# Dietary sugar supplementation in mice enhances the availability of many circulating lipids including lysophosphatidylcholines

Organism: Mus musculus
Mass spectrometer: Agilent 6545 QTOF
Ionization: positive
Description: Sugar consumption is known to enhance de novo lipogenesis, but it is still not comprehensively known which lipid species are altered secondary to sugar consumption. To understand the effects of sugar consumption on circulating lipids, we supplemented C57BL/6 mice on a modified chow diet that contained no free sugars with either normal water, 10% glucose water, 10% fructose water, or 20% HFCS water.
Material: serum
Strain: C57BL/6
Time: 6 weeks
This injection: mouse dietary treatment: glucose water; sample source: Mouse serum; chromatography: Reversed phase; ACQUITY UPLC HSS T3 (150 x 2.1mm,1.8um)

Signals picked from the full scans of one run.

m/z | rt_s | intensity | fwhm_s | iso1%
832.6 | 945 | 4.9e2 | 10 | -
939.0 | 945 | 3.9e2 | 3 | -
822.6 | 945 | 3.4e2 | 4 | -
1180.3 | 946 | 5.7e2 | 4 | -
1179.8 | 946 | 3.8e2 | 2 | 106
1583.6 | 946 | 3.2e2 | 3 | -
928.6 | 947 | 1.5e3 | 3 | 67
864.6 | 947 | 7.9e2 | 5 | -
1232.8 | 947 | 2.0e3 | 8 | 23
933.5 | 947 | 5.9e2 | 7 | 63
1509.1 | 947 | 5.8e2 | 4 | 76
184.1 | 948 | 1.0e3 | 8 | -
1623.6 | 948 | 7.9e2 | 6 | -
1233.3 | 948 | 7.7e2 | 8 | -
911.6 | 948 | 6.8e2 | 7 | 63
1319.8 | 948 | 5.8e2 | 7 | 50
784.6 | 948 | 4.8e2 | 12 | -
1320.3 | 948 | 4.6e2 | 6 | -
1331.8 | 948 | 4.2e2 | 7 | -
818.1 | 948 | 1.4e3 | 8 | -
651.5 | 948 | 1.0e3 | 6 | 55
776.6 | 948 | 7.7e2 | 7 | -
826.0 | 948 | 4.4e2 | 6 | -
1624.1 | 949 | 8.7e2 | 5 | 50
1265.8 | 949 | 7.5e2 | 8 | 46
1220.3 | 949 | 5.1e2 | 7 | 100
1623.1 | 949 | 4.7e2 | 5 | -
1634.6 | 949 | 1.9e3 | 6 | 88
817.6 | 949 | 1.5e3 | 7 | -
1624.6 | 949 | 7.0e2 | 5 | -
1220.8 | 949 | 6.9e2 | 5 | -
825.5 | 949 | 4.6e2 | 5 | -
1265.3 | 949 | 4.0e2 | 7 | -
928.0 | 949 | 3.8e2 | 11 | -
1677.1 | 949 | 3.1e2 | 5 | -
1260.8 | 950 | 3.6e2 | 7 | -
850.6 | 950 | 6.9e2 | 13 | 56
1266.3 | 950 | 5.9e2 | 8 | -
1319.3 | 950 | 4.1e2 | 4 | -
1677.6 | 950 | 3.4e2 | 3 | -
744.5 | 950 | 3.4e2 | 3 | -
818.6 | 951 | 7.8e2 | 8 | -
1330.8 | 951 | 6.2e2 | 9 | -
1341.8 | 951 | 4.2e2 | 8 | -
1330.3 | 951 | 4.0e2 | 8 | 129
892.5 | 951 | 3.9e2 | 70 | -
770.6 | 951 | 7.9e2 | 10 | -
318.3 | 951 | 6.8e2 | 4 | -
1273.8 | 951 | 3.9e2 | 6 | 108
1261.3 | 951 | 3.6e2 | 7 | -
1026.5 | 952 | 1.3e3 | 14 | 73
1274.3 | 952 | 5.7e2 | 8 | -
707.5 | 952 | 3.8e2 | 5 | -
1342.3 | 952 | 3.6e2 | 8 | -
890.5 | 952 | 3.2e2 | 11 | -
965.5 | 952 | 4.2e2 | 9 | -
1048.5 | 953 | 6.0e2 | 8 | 67
927.5 | 953 | 5.6e2 | 11 | -
771.6 | 953 | 3.9e2 | 10 | -
886.5 | 953 | 1.2e3 | 10 | -
864.6 | 953 | 8.4e2 | 4 | 71
706.5 | 953 | 8.2e2 | 7 | -
964.5 | 954 | 6.0e2 | 16 | -
888.5 | 954 | 5.7e2 | 10 | -
939.0 | 954 | 4.8e2 | 7 | -
465.4 | 955 | 8.2e2 | 4 | -
915.5 | 955 | 4.6e2 | 11 | -
938.5 | 955 | 4.0e2 | 13 | -
552.5 | 955 | 1.0e3 | 6 | 44
864.6 | 955 | 8.2e2 | 3 | -
566.5 | 955 | 4.9e2 | 5 | -
981.5 | 955 | 3.6e2 | 4 | -
484.4 | 955 | 3.4e2 | 3 | -
841.6 | 956 | 8.9e2 | 7 | -
445.4 | 956 | 8.4e2 | 6 | -
764.6 | 956 | 4.4e2 | 7 | -
1244.8 | 956 | 3.1e2 | 5 | -
199.0 | 957 | 4.3e2 | 9 | -
852.7 | 957 | 3.9e2 | 7 | -
842.1 | 957 | 9.7e2 | 6 | -
772.5 | 957 | 4.6e2 | 4 | -
936.6 | 957 | 3.7e2 | 3 | -
1660.1 | 957 | 3.5e2 | 3 | 94
738.6 | 958 | 1.6e3 | 6 | 44
716.6 | 958 | 7.2e2 | 6 | 49
842.6 | 958 | 5.7e2 | 8 | -
616.5 | 958 | 3.8e2 | 8 | -
870.5 | 958 | 1.5e3 | 6 | 53
577.5 | 958 | 5.8e2 | 6 | -
855.1 | 958 | 4.5e2 | 6 | -
864.6 | 958 | 4.2e2 | 3 | -
716.5 | 958 | 3.7e2 | 10 | -
484.4 | 958 | 3.3e2 | 4 | -
1030.5 | 959 | 7.0e2 | 8 | 70
1052.5 | 959 | 4.9e2 | 7 | -
990.5 | 959 | 3.1e2 | 3 | -
922.6 | 960 | 1.5e3 | 6 | 67
939.5 | 960 | 1.1e3 | 6 | 60
220.9 | 960 | 6.5e2 | 11 | -
912.5 | 960 | 6.3e2 | 17 | -
751.6 | 960 | 5.0e2 | 7 | 67
242.9 | 963 | 5.4e2 | 9 | -
754.5 | 963 | 9.0e2 | 4 | 40
931.5 | 964 | 1.9e3 | 4 | 50
283.3 | 964 | 9.8e2 | 15 | -
999.5 | 964 | 5.1e2 | 2 | -
1107.5 | 964 | 4.6e2 | 3 | -
864.6 | 964 | 4.4e2 | 4 | -
805.6 | 964 | 3.8e2 | 4 | -
1085.5 | 965 | 5.0e2 | 5 | 62
284.3 | 965 | 3.4e2 | 7 | -
790.6 | 965 | 3.1e2 | 3 | -
429.4 | 965 | 1.7e3 | 8 | 42
925.5 | 966 | 1.2e3 | 5 | 56
703.6 | 966 | 1.2e3 | 5 | 44
256.3 | 966 | 8.6e2 | 21 | -
770.6 | 966 | 8.5e2 | 5 | 48
792.6 | 966 | 1.3e3 | 6 | -
756.6 | 966 | 1.0e3 | 6 | 47
908.6 | 966 | 5.4e2 | 5 | -
931.6 | 966 | 5.3e2 | 5 | -
625.6 | 966 | 4.8e2 | 6 | -
341.3 | 966 | 3.1e2 | 4 | -
603.5 | 967 | 3.2e2 | 4 | -
767.6 | 967 | 5.7e2 | 3 | -
583.3 | 968 | 3.7e2 | 4 | -
753.6 | 968 | 3.1e2 | 6 | -
858.6 | 968 | 6.8e2 | 10 | -
990.7 | 968 | 5.6e2 | 6 | -
890.6 | 969 | 1.4e3 | 7 | 22
1669.1 | 969 | 1.4e3 | 5 | 98
859.6 | 970 | 4.0e2 | 8 | -
184.1 | 970 | 1.7e3 | 9 | -
794.1 | 971 | 1.1e3 | 7 | -
851.6 | 971 | 4.6e2 | 5 | -
930.6 | 971 | 3.8e2 | 3 | -
1614.1 | 971 | 3.7e2 | 9 | 98
1546.1 | 971 | 3.2e2 | 3 | -
1515.1 | 971 | 3.0e2 | 4 | -
1691.1 | 971 | 4.9e2 | 6 | 121
826.6 | 972 | 1.1e3 | 8 | 64
840.6 | 972 | 1.4e3 | 7 | 52
1590.1 | 972 | 8.5e2 | 14 | 72
1259.3 | 972 | 4.8e2 | 4 | -
1195.3 | 973 | 6.1e2 | 5 | -
616.5 | 973 | 3.8e2 | 23 | -
793.6 | 973 | 1.1e3 | 10 | -
761.6 | 973 | 3.5e2 | 3 | -
980.5 | 974 | 1.4e3 | 6 | 52
1195.8 | 974 | 1.1e3 | 4 | -
1196.3 | 974 | 8.1e2 | 6 | -
1586.1 | 974 | 1.1e3 | 5 | 117
385.3 | 974 | 7.7e2 | 5 | -
1002.5 | 974 | 7.3e2 | 5 | 55
855.6 | 974 | 4.6e2 | 5 | -
754.5 | 974 | 3.2e2 | 5 | -
440.4 | 974 | 3.1e2 | 3 | -
862.5 | 975 | 8.9e2 | 5 | 38
818.6 | 975 | 5.7e2 | 4 | -
1208.8 | 975 | 4.5e2 | 4 | -
940.5 | 975 | 3.8e2 | 4 | -
818.1 | 976 | 7.8e2 | 5 | -
885.5 | 976 | 1.1e3 | 5 | 68
863.6 | 976 | 1.0e3 | 6 | 44
1612.1 | 976 | 4.3e2 | 3 | 86
891.5 | 976 | 3.6e2 | 5 | -
716.4 | 976 | 3.4e2 | 9 | -
484.4 | 976 | 3.0e2 | 13 | -
828.6 | 977 | 1.5e3 | 7 | 59
817.6 | 977 | 8.6e2 | 5 | -
915.5 | 977 | 5.0e2 | 4 | -
792.6 | 977 | 1.8e3 | 4 | -
880.6 | 977 | 1.3e3 | 6 | 52
846.5 | 977 | 8.1e2 | 6 | 55
705.6 | 977 | 7.3e2 | 6 | 46
898.6 | 977 | 7.2e2 | 5 | 56
723.5 | 977 | 7.2e2 | 3 | -
1006.5 | 977 | 4.3e2 | 4 | -
793.1 | 978 | 1.3e3 | 4 | -
1196.8 | 978 | 6.3e2 | 5 | -
1183.8 | 978 | 4.4e2 | 6 | -
811.6 | 978 | 2.0e3 | 7 | 20
1562.1 | 978 | 8.6e2 | 7 | 103
1172.8 | 978 | 3.4e2 | 6 | -
820.6 | 979 | 1.6e3 | 7 | -
806.1 | 979 | 9.4e2 | 5 | -
1197.3 | 979 | 3.5e2 | 3 | -
1171.3 | 979 | 7.6e2 | 7 | -
791.5 | 979 | 7.0e2 | 6 | -
795.1 | 979 | 4.9e2 | 3 | -
522.6 | 979 | 4.7e2 | 7 | -
1550.6 | 980 | 4.5e2 | 5 | -
790.5 | 981 | 1.5e3 | 5 | -
1184.3 | 981 | 8.1e2 | 9 | -
1171.8 | 981 | 7.6e2 | 9 | -
1569.2 | 981 | 5.6e2 | 6 | -
520.5 | 981 | 4.2e2 | 5 | -
1482.1 | 981 | 3.3e2 | 6 | -
1184.8 | 981 | 1.0e3 | 8 | -
782.1 | 981 | 9.5e2 | 13 | -
682.6 | 981 | 9.4e2 | 6 | 49
1589.1 | 981 | 8.7e2 | 8 | -
722.5 | 981 | 5.8e2 | 8 | -
1551.1 | 982 | 4.0e2 | 11 | -
184.1 | 982 | 2.0e3 | 9 | -
1563.6 | 982 | 5.6e2 | 7 | 73
1527.6 | 982 | 4.5e2 | 4 | 85
1202.3 | 982 | 4.1e2 | 9 | -
1606.1 | 982 | 3.9e2 | 7 | 95
777.5 | 982 | 3.5e2 | 4 | -
1538.6 | 983 | 1.9e3 | 6 | 64
1148.3 | 983 | 9.2e2 | 6 | 96
1480.1 | 983 | 7.5e2 | 7 | 93
1528.1 | 983 | 5.7e2 | 6 | -
1269.8 | 983 | 3.6e2 | 6 | -
1194.3 | 983 | 5.2e2 | 9 | -
1202.8 | 983 | 4.0e2 | 10 | -
1248.3 | 983 | 3.9e2 | 8 | -
859.7 | 983 | 3.8e2 | 4 | -
1148.8 | 984 | 1.0e3 | 6 | 46
1193.8 | 984 | 7.1e2 | 8 | 45
1247.8 | 984 | 4.7e2 | 7 | -
1189.3 | 984 | 3.9e2 | 6 | -
1259.3 | 984 | 4.4e2 | 7 | -
958.5 | 984 | 3.1e2 | 8 | -
1201.8 | 985 | 4.2e2 | 9 | -
778.0 | 985 | 3.9e2 | 8 | -
1581.1 | 985 | 3.5e2 | 5 | -
771.6 | 985 | 3.0e2 | 3 | -
1188.8 | 985 | 5.2e2 | 7 | -
1258.8 | 985 | 5.2e2 | 9 | -
1227.8 | 985 | 3.2e2 | 6 | -
1573.1 | 985 | 3.2e2 | 5 | -
1247.3 | 985 | 3.2e2 | 5 | -
1551.6 | 985 | 3.0e2 | 8 | -
956.5 | 986 | 1.9e3 | 14 | 57
1193.3 | 986 | 5.3e2 | 9 | -
1258.3 | 986 | 3.5e2 | 9 | -
1428.9 | 987 | 5.8e2 | 10 | 86
1450.8 | 987 | 5.8e2 | 5 | -
799.5 | 987 | 3.8e2 | 6 | -
866.5 | 987 | 1.1e3 | 15 | -
978.5 | 987 | 9.5e2 | 15 | 54
802.6 | 987 | 7.3e2 | 20 | -
811.6 | 987 | 6.6e2 | 2 | -
1000.5 | 987 | 4.4e2 | 8 | -
1454.9 | 987 | 3.3e2 | 4 | 94
821.6 | 988 | 1.3e3 | 3 | -
916.5 | 988 | 8.6e2 | 8 | 37
879.5 | 988 | 4.6e2 | 6 | -
1451.8 | 988 | 4.7e2 | 7 | -
1476.9 | 988 | 3.8e2 | 5 | -
838.5 | 989 | 9.9e2 | 12 | 55
840.5 | 989 | 5.2e2 | 13 | -
717.6 | 989 | 3.5e2 | 4 | -
842.6 | 989 | 6.3e2 | 3 | -
795.1 | 989 | 4.1e2 | 11 | -
783.1 | 990 | 5.0e2 | 8 | -
1001.5 | 990 | 3.0e2 | 4 | -
867.5 | 990 | 4.1e2 | 14 | -
764.6 | 991 | 5.2e2 | 7 | -
763.5 | 991 | 4.8e2 | 6 | -
484.4 | 991 | 4.8e2 | 4 | -
788.6 | 992 | 7.8e2 | 3 | -
876.6 | 992 | 3.1e2 | 7 | -
1542.1 | 992 | 1.1e3 | 18 | 92
843.6 | 992 | 4.8e2 | 10 | -
332.3 | 992 | 3.4e2 | 4 | -
982.5 | 993 | 7.5e2 | 20 | -
828.6 | 993 | 4.9e2 | 15 | -
1569.2 | 993 | 4.8e2 | 5 | -
1592.2 | 993 | 3.4e2 | 2 | -
1590.1 | 993 | 3.4e2 | 4 | -
726.6 | 993 | 5.5e2 | 4 | -
803.6 | 993 | 5.0e2 | 21 | -
1026.5 | 993 | 4.1e2 | 4 | -
1172.8 | 994 | 9.5e2 | 4 | 47
1185.9 | 994 | 1.1e3 | 4 | 51
1185.3 | 994 | 8.6e2 | 4 | 93
762.5 | 994 | 8.5e2 | 7 | -
749.6 | 994 | 6.3e2 | 2 | -
1172.3 | 994 | 6.0e2 | 19 | 116
1198.4 | 994 | 5.4e2 | 9 | 82
1568.2 | 994 | 5.2e2 | 5 | -
1197.9 | 994 | 4.5e2 | 7 | 107
731.6 | 994 | 4.2e2 | 4 | -
700.5 | 994 | 3.9e2 | 3 | -
942.5 | 994 | 3.7e2 | 6 | -
1591.1 | 994 | 3.6e2 | 4 | -
825.6 | 994 | 3.2e2 | 4 | -
724.5 | 995 | 2.1e3 | 5 | 46
283.3 | 995 | 1.7e3 | 12 | -
891.5 | 995 | 1.6e3 | 9 | 62
842.6 | 995 | 1.4e3 | 5 | 59
338.3 | 995 | 1.4e3 | 11 | -
812.6 | 995 | 9.3e2 | 13 | -
710.5 | 995 | 5.5e2 | 5 | -
733.6 | 995 | 4.5e2 | 7 | -
754.6 | 995 | 4.0e2 | 2 | -
1197.3 | 995 | 3.3e2 | 3 | -
829.6 | 995 | 3.0e2 | 3 | -
685.6 | 995 | 2.1e3 | 6 | 26
794.1 | 995 | 1.5e3 | 10 | -
864.5 | 995 | 9.7e2 | 24 | -
673.5 | 995 | 8.0e2 | 7 | -
159.0 | 995 | 7.8e2 | 10 | -
955.8 | 995 | 6.2e2 | 3 | 63
394.4 | 995 | 5.5e2 | 4 | -
722.6 | 995 | 3.8e2 | 4 | -
726.6 | 996 | 1.8e3 | 5 | 45
502.4 | 996 | 1.5e3 | 5 | 42
720.6 | 996 | 6.9e2 | 8 | 52
627.5 | 996 | 3.6e2 | 2 | -
983.5 | 996 | 3.4e2 | 7 | -
703.6 | 996 | 3.3e2 | 5 | -
619.4 | 996 | 1.1e3 | 5 | -
838.6 | 996 | 9.4e2 | 7 | 72
409.3 | 996 | 7.9e2 | 5 | 36
625.6 | 996 | 7.9e2 | 3 | 52
930.6 | 996 | 6.3e2 | 5 | 44
716.5 | 996 | 6.2e2 | 3 | -
813.6 | 996 | 5.5e2 | 14 | -
746.5 | 996 | 4.6e2 | 3 | -
708.6 | 996 | 4.2e2 | 2 | -
722.5 | 996 | 4.1e2 | 7 | -
1087.5 | 996 | 3.2e2 | 3 | -
256.3 | 997 | 1.3e3 | 13 | 25
846.6 | 997 | 9.0e2 | 6 | 52
753.6 | 997 | 8.4e2 | 7 | 53
935.6 | 997 | 7.1e2 | 5 | 70
641.5 | 997 | 6.4e2 | 5 | 59
704.5 | 997 | 6.1e2 | 10 | 54
854.6 | 997 | 5.9e2 | 10 | 62
730.6 | 997 | 3.7e2 | 5 | -
775.6 | 997 | 3.4e2 | 4 | -
698.6 | 997 | 1.7e3 | 7 | 59
161.1 | 997 | 6.0e2 | 11 | -
582.5 | 997 | 5.6e2 | 6 | -
674.6 | 997 | 4.0e2 | 7 | -
778.5 | 997 | 3.1e2 | 3 | -
390.4 | 998 | 1.6e3 | 4 | 23
199.0 | 998 | 1.0e3 | 7 | -
933.5 | 998 | 6.3e2 | 8 | 71
620.4 | 998 | 5.3e2 | 4 | -
756.6 | 998 | 4.5e2 | 8 | -
386.4 | 998 | 4.2e2 | 7 | -
177.0 | 998 | 1.8e3 | 9 | -
856.6 | 998 | 8.8e2 | 8 | 61
750.6 | 998 | 5.2e2 | 5 | -
773.9 | 998 | 4.8e2 | 5 | -
558.5 | 998 | 4.7e2 | 5 | -
754.6 | 998 | 4.6e2 | 2 | -
339.3 | 998 | 3.1e2 | 7 | -
915.5 | 998 | 6.2e2 | 8 | -
385.3 | 998 | 4.5e2 | 6 | -
603.5 | 998 | 3.1e2 | 3 | -
818.6 | 999 | 1.4e3 | 7 | 59
383.3 | 999 | 6.4e2 | 7 | -
679.6 | 999 | 6.4e2 | 9 | -
596.5 | 999 | 5.8e2 | 5 | -
744.5 | 999 | 3.1e2 | 2 | -
788.5 | 999 | 1.5e3 | 4 | 47
284.3 | 999 | 7.5e2 | 13 | -
1476.9 | 999 | 5.8e2 | 5 | 92
750.6 | 999 | 5.5e2 | 8 | -
1006.5 | 999 | 3.8e2 | 4 | -
846.5 | 1000 | 1.6e3 | 6 | 53
1454.9 | 1000 | 9.3e2 | 5 | 71
515.4 | 1000 | 4.6e2 | 7 | -
175.1 | 1000 | 3.8e2 | 3 | -
666.6 | 1000 | 3.1e2 | 2 | -
819.1 | 1000 | 7.4e2 | 8 | -
898.6 | 1000 | 6.2e2 | 8 | 62
738.5 | 1001 | 5.6e2 | 7 | -
535.4 | 1002 | 3.4e2 | 3 | -
638.6 | 1002 | 3.4e2 | 3 | -
819.6 | 1002 | 1.0e3 | 6 | -
668.6 | 1002 | 5.0e2 | 8 | -
1568.2 | 1003 | 4.1e2 | 3 | 83
1026.5 | 1003 | 3.8e2 | 10 | -
843.6 | 1003 | 3.7e2 | 5 | -
1593.2 | 1003 | 3.1e2 | 3 | -
807.1 | 1003 | 5.9e2 | 7 | -
616.5 | 1003 | 3.8e2 | 17 | -
936.6 | 1003 | 3.3e2 | 5 | -
983.5 | 1004 | 4.7e2 | 9 | -
874.6 | 1004 | 2.1e3 | 8 | 50
1004.5 | 1005 | 5.9e2 | 10 | 59
840.6 | 1006 | 9.6e2 | 8 | -
841.6 | 1007 | 5.4e2 | 8 | -
942.5 | 1007 | 4.1e2 | 7 | -
805.6 | 1008 | 4.6e2 | 7 | -
819.6 | 1008 | 1.9e3 | 8 | 36
751.5 | 1009 | 3.4e2 | 6 | -
793.6 | 1009 | 5.7e2 | 3 | -
849.6 | 1009 | 4.8e2 | 6 | -
751.6 | 1009 | 3.6e2 | 4 | -
990.4 | 1009 | 3.4e2 | 3 | -
968.5 | 1009 | 3.2e2 | 4 | -
788.6 | 1010 | 9.3e2 | 5 | 50
